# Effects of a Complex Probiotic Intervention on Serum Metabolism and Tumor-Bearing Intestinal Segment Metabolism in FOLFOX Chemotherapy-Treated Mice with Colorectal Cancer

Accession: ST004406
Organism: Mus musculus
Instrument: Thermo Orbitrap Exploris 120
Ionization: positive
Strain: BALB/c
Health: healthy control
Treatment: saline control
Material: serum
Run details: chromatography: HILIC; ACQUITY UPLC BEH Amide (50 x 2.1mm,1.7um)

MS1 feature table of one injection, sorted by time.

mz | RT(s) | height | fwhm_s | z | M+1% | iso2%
739.987 | 70 | 3.0e5 | 15 | - | - | -
722.016 | 70 | 2.7e5 | 19 | - | - | -
361.274 | 70 | 2.5e5 | 11 | - | - | -
91.966 | 70 | 2.3e5 | 12 | - | - | -
362.974 | 70 | 2.0e5 | 12 | - | - | -
288.005 | 70 | 2.0e5 | 12 | - | - | -
728.005 | 70 | 1.9e5 | 13 | - | - | -
183.996 | 70 | 1.8e5 | 16 | - | - | -
291.999 | 70 | 1.7e5 | 19 | - | - | -
357.279 | 70 | 1.7e5 | 3 | - | - | -
277.216 | 70 | 1.5e5 | 4 | - | - | -
325.253 | 70 | 1.3e5 | 3 | - | - | -
207.071 | 70 | 9.8e4 | 5 | - | - | -
484.436 | 71 | 1.7e5 | 11 | - | - | -
197.973 | 71 | 1.7e5 | 13 | - | - | -
882.544 | 71 | 1.5e5 | 21 | - | - | -
205.075 | 71 | 1.4e5 | 7 | - | - | -
747.090 | 71 | 1.2e5 | 7 | - | - | -
120.056 | 71 | 9.9e4 | 10 | - | - | -
115.957 | 71 | 9.8e4 | 4 | - | - | -
232.043 | 72 | 7.3e5 | 20 | - | - | -
495.062 | 72 | 6.9e5 | 21 | - | - | -
743.096 | 72 | 4.5e5 | 13 | - | - | -
286.044 | 72 | 1.8e5 | 17 | - | - | -
723.532 | 72 | 1.6e5 | 11 | - | - | -
1030.088 | 72 | 1.3e5 | 13 | - | - | -
338.077 | 72 | 1.3e5 | 7 | - | - | -
709.154 | 72 | 1.2e5 | 12 | - | - | -
247.092 | 73 | 2.2e6 | 5 | - | - | -
115.050 | 73 | 1.8e6 | 6 | - | - | -
79.452 | 73 | 1.6e6 | 5 | - | - | -
420.551 | 73 | 3.4e5 | 19 | - | - | -
211.071 | 73 | 2.8e5 | 5 | - | - | -
472.555 | 73 | 2.5e5 | 13 | - | - | -
506.324 | 73 | 2.1e5 | 17 | - | - | -
141.067 | 73 | 1.8e5 | 14 | - | - | -
97.028 | 73 | 1.7e5 | 8 | - | - | -
199.970 | 73 | 1.7e5 | 15 | - | - | -
178.040 | 73 | 1.6e5 | 20 | - | - | -
1112.088 | 73 | 1.2e5 | 9 | - | - | -
288.041 | 73 | 1.2e5 | 4 | - | - | -
552.060 | 73 | 2.8e6 | 15 | - | - | -
499.057 | 73 | 2.4e6 | 21 | 1 | 7 | 77
79.230 | 73 | 2.0e6 | 5 | - | - | -
497.060 | 73 | 2.0e6 | 21 | - | - | -
79.008 | 73 | 1.7e6 | 5 | - | - | -
442.060 | 73 | 1.6e6 | 16 | - | - | -
344.041 | 73 | 1.3e6 | 16 | - | - | -
289.041 | 73 | 1.3e6 | 21 | - | - | -
395.047 | 73 | 1.1e6 | 21 | - | - | -
662.061 | 73 | 9.4e5 | 20 | - | - | -
656.069 | 73 | 7.5e5 | 14 | - | - | -
230.046 | 73 | 6.3e5 | 17 | - | - | -
417.555 | 73 | 4.2e5 | 11 | - | - | -
505.048 | 73 | 3.2e5 | 16 | - | - | -
229.082 | 73 | 2.9e5 | 6 | - | - | -
88.064 | 73 | 2.7e5 | 11 | - | - | -
553.559 | 73 | 2.6e5 | 12 | - | - | -
552.560 | 73 | 2.4e5 | 13 | - | - | -
471.556 | 73 | 2.2e5 | 13 | - | - | -
562.524 | 73 | 2.1e5 | 13 | - | - | -
180.037 | 73 | 2.0e5 | 11 | - | - | -
666.055 | 73 | 1.9e5 | 15 | - | - | -
105.090 | 73 | 1.8e5 | 16 | - | - | -
601.069 | 73 | 1.7e5 | 17 | - | - | -
714.998 | 73 | 1.7e5 | 18 | - | - | -
929.073 | 73 | 1.7e5 | 15 | - | - | -
883.539 | 73 | 1.6e5 | 5 | - | - | -
394.048 | 73 | 1.6e5 | 3 | - | - | -
725.529 | 73 | 1.6e5 | 11 | - | - | -
827.704 | 73 | 1.3e5 | 13 | - | - | -
741.984 | 73 | 1.2e5 | 9 | - | - | -
716.062 | 74 | 2.7e6 | 18 | - | - | -
554.057 | 74 | 2.5e6 | 13 | - | - | -
181.037 | 74 | 2.5e6 | 15 | - | - | -
393.050 | 74 | 2.2e6 | 20 | - | - | -
391.053 | 74 | 2.2e6 | 20 | - | - | -
875.072 | 74 | 1.9e6 | 15 | 1 | 71 | 45
551.062 | 74 | 1.9e6 | 13 | - | - | -
1188.100 | 74 | 1.7e6 | 17 | 1 | 16 | -
819.073 | 74 | 1.6e6 | 19 | 1 | 10 | 98
550.063 | 74 | 1.4e6 | 13 | - | - | -
871.078 | 74 | 1.3e6 | 13 | - | - | -
115.063 | 74 | 1.3e6 | 6 | - | - | -
817.076 | 74 | 1.3e6 | 16 | 1 | 9 | -
607.060 | 74 | 1.2e6 | 18 | 1 | 42 | 55
605.062 | 74 | 1.2e6 | 19 | - | - | -
450.048 | 74 | 1.2e6 | 18 | - | - | -
556.054 | 74 | 9.6e5 | 15 | 1 | 33 | 25
503.051 | 74 | 9.4e5 | 20 | - | - | -
79.674 | 74 | 8.7e5 | 19 | - | - | -
78.786 | 74 | 8.5e5 | 19 | - | - | -
1113.587 | 74 | 8.2e5 | 11 | 1 | 96 | -
980.080 | 74 | 8.1e5 | 21 | - | - | -
339.047 | 74 | 7.7e5 | 15 | - | - | -
445.055 | 74 | 7.1e5 | 12 | - | - | -
1112.589 | 74 | 6.9e5 | 14 | - | - | -
447.051 | 74 | 6.8e5 | 10 | - | - | -
982.077 | 74 | 6.4e5 | 21 | 1 | 73 | 77
978.083 | 74 | 5.8e5 | 12 | - | - | -
815.079 | 74 | 5.5e5 | 13 | - | - | -
419.552 | 74 | 5.2e5 | 14 | - | - | -
418.553 | 74 | 4.9e5 | 12 | - | - | -
337.050 | 74 | 4.8e5 | 10 | - | - | -
873.575 | 74 | 4.1e5 | 11 | - | - | -
664.058 | 74 | 4.1e5 | 22 | - | - | -
1034.082 | 74 | 4.1e5 | 20 | - | - | -
1111.590 | 74 | 4.1e5 | 18 | - | - | -
869.080 | 74 | 3.7e5 | 9 | - | - | -
79.896 | 74 | 3.6e5 | 18 | - | - | -
452.045 | 74 | 3.3e5 | 12 | - | - | -
311.548 | 74 | 3.0e5 | 7 | - | - | -
1032.084 | 74 | 2.9e5 | 19 | - | - | -
365.550 | 74 | 2.7e5 | 8 | - | - | -
364.551 | 74 | 2.7e5 | 8 | - | - | -
737.104 | 74 | 2.6e5 | 14 | - | - | -
443.057 | 74 | 2.5e5 | 11 | - | - | -
611.053 | 74 | 2.5e5 | 18 | - | - | -
551.561 | 74 | 2.4e5 | 8 | - | - | -
976.085 | 74 | 2.4e5 | 9 | - | - | -
712.569 | 74 | 2.4e5 | 16 | - | - | -
715.130 | 74 | 2.3e5 | 15 | - | - | -
346.039 | 74 | 2.3e5 | 9 | - | - | -
711.569 | 74 | 2.2e5 | 13 | - | - | -
1109.594 | 74 | 2.0e5 | 11 | - | - | -
313.545 | 74 | 2.0e5 | 10 | - | - | -
194.070 | 74 | 2.0e5 | 11 | - | - | -
78.564 | 74 | 1.8e5 | 17 | - | - | -
132.899 | 74 | 1.6e5 | 18 | - | - | -
884.539 | 74 | 1.6e5 | 9 | 1 | 85 | 92
868.083 | 74 | 1.6e5 | 12 | - | - | -
98.096 | 74 | 1.6e5 | 44 | - | - | -
364.084 | 74 | 1.6e5 | 8 | - | - | -
438.379 | 74 | 1.5e5 | 49 | - | - | -
179.037 | 74 | 1.1e5 | 15 | - | - | -
553.059 | 75 | 2.8e6 | 13 | - | - | -
873.075 | 75 | 2.4e6 | 16 | - | - | -
872.076 | 75 | 2.2e6 | 14 | - | - | -
555.056 | 75 | 1.6e6 | 13 | - | - | -
660.064 | 75 | 1.3e6 | 21 | - | - | -
658.067 | 75 | 1.1e6 | 21 | - | - | -
606.062 | 75 | 9.4e5 | 10 | - | - | -
389.056 | 75 | 9.3e5 | 21 | - | - | -
603.065 | 75 | 6.8e5 | 15 | - | - | -
979.082 | 75 | 6.7e5 | 17 | - | - | -
1116.583 | 75 | 5.1e5 | 15 | 1 | 79 | -
1186.103 | 75 | 5.0e5 | 18 | - | - | -
341.044 | 75 | 4.8e5 | 16 | - | - | -
604.065 | 75 | 4.5e5 | 14 | - | - | -
234.040 | 75 | 4.2e5 | 18 | - | - | -
549.065 | 75 | 3.8e5 | 13 | - | - | -
872.576 | 75 | 3.5e5 | 11 | - | - | -
713.568 | 75 | 3.3e5 | 9 | - | - | -
1037.077 | 75 | 3.0e5 | 13 | 1 | 67 | -
685.204 | 75 | 2.8e5 | 59 | - | - | -
714.566 | 75 | 2.7e5 | 17 | - | - | -
343.041 | 75 | 2.3e5 | 15 | - | - | -
291.038 | 75 | 2.2e5 | 20 | - | - | -
473.554 | 75 | 2.1e5 | 18 | - | - | -
925.080 | 75 | 2.1e5 | 11 | - | - | -
870.579 | 75 | 1.8e5 | 4 | - | - | -
416.556 | 75 | 1.8e5 | 13 | - | - | -
496.421 | 75 | 1.8e5 | 43 | - | - | -
196.067 | 75 | 1.8e5 | 16 | - | - | -
563.524 | 75 | 1.6e5 | 11 | - | - | -
536.166 | 75 | 1.6e5 | 51 | - | - | -
310.550 | 75 | 1.6e5 | 13 | - | - | -
954.577 | 75 | 1.4e5 | 10 | - | - | -
716.558 | 75 | 1.4e5 | 17 | - | - | -
548.066 | 75 | 1.3e5 | 13 | - | - | -
132.233 | 75 | 1.1e5 | 14 | - | - | -
80.118 | 75 | 1.0e5 | 12 | - | - | -
823.068 | 75 | 1.2e6 | 18 | - | - | -
1195.090 | 75 | 1.0e6 | 18 | - | - | -
874.573 | 75 | 4.3e5 | 10 | 1 | 86 | -
720.019 | 75 | 4.3e5 | 22 | - | - | -
397.044 | 75 | 3.8e5 | 17 | - | - | -
715.146 | 75 | 2.6e5 | 18 | - | - | -
1115.083 | 75 | 2.3e5 | 8 | 1 | 76 | 80
710.570 | 75 | 2.1e5 | 7 | - | - | -
132.677 | 75 | 2.1e5 | 19 | - | - | -
132.455 | 75 | 1.9e5 | 17 | - | - | -
877.564 | 75 | 1.9e5 | 19 | 1 | 73 | -
554.558 | 75 | 1.9e5 | 11 | - | - | -
654.072 | 75 | 1.8e5 | 21 | - | - | -
79.341 | 75 | 1.7e5 | 16 | - | - | -
1113.085 | 75 | 1.6e5 | 12 | 1 | 102 | -
981.576 | 75 | 1.6e5 | 22 | - | - | -
71.037 | 75 | 1.6e5 | 10 | - | - | -
1193.589 | 75 | 1.2e5 | 11 | - | - | -
718.059 | 76 | 1.3e6 | 18 | - | - | -
870.079 | 76 | 8.7e5 | 15 | - | - | -
181.053 | 76 | 4.5e5 | 7 | - | - | -
977.084 | 76 | 3.2e5 | 9 | - | - | -
268.104 | 76 | 3.2e5 | 6 | - | - | -
926.079 | 76 | 2.6e5 | 8 | - | - | -
173.085 | 76 | 1.9e5 | 31 | - | - | -
1088.082 | 76 | 1.9e5 | 13 | - | - | -
92.037 | 76 | 1.9e5 | 60 | - | - | -
979.414 | 76 | 1.6e5 | 17 | - | - | -
